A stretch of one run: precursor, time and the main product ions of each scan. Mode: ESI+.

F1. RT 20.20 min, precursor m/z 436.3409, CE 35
(419.0547 16)
(412.7324 3)
(408.7511 4)
(399.0166 3)
(395.8777 5)
(392.0136 100)
(391.3005 13)
(378.1011 14)
(347.2845 3)
(279.8791 2)
(267.1653 3)
(152.8870 3)

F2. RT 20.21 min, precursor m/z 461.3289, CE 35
(442.9510 10)
(225.0014 11)
(210.8507 8)
(208.9841 23)
(207.0928 93)
(194.9272 2)
(193.0479 100)
(190.9827 11)

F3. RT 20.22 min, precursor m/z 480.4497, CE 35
(463.0063 100)
(461.9808 36)
(436.9561 14)
(434.9210 73)
(421.1801 47)
(405.2112 13)
(400.0423 27)
(351.8488 24)
(306.1135 10)
(297.2009 15)

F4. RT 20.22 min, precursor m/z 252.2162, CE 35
(237.0508 6)
(236.1393 2)
(235.0521 3)
(233.9916 47)
(228.8062 11)
(210.9609 30)
(207.0972 100)
(206.0128 5)
(196.1591 12)
(191.8837 3)

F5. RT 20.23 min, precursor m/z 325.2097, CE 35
(307.2512 2)
(279.9844 2)
(269.1821 100)
(268.1644 28)
(212.1391 2)

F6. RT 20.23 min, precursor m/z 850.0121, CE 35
(796.8947 100)

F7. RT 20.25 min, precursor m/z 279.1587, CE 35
(261.1318 11)
(243.1998 3)
(237.8107 8)
(233.0757 6)
(204.8183 100)
(200.9791 2)
(166.8563 6)
(149.0471 27)

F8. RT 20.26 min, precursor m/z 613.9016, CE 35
(590.2979 100)
(497.8065 23)
(359.1191 31)

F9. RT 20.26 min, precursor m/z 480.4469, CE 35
(463.0910 39)
(462.4221 57)
(443.4634 19)
(434.1548 100)
(428.9653 20)
(421.7982 11)
(393.1356 19)
(266.8098 44)

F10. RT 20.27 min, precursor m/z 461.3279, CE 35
(420.2274 2)
(225.0317 9)
(210.9853 8)
(209.0376 16)
(206.9793 87)
(192.9368 100)
(191.0102 16)

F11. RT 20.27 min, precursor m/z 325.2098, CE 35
(306.9918 2)
(280.0539 4)
(269.1700 100)
(268.1966 43)
(213.2221 3)

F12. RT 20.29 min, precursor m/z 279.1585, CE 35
(262.9709 4)
(260.9738 18)
(250.9654 2)
(243.2005 6)
(232.9417 5)
(219.9946 2)
(204.8428 100)
(166.9545 8)
(149.0052 26)

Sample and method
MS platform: LTQ-FT (Thermo Fisher Scientific)
Sample: blank injection
Study: LC-MS analysis of parsley
Repository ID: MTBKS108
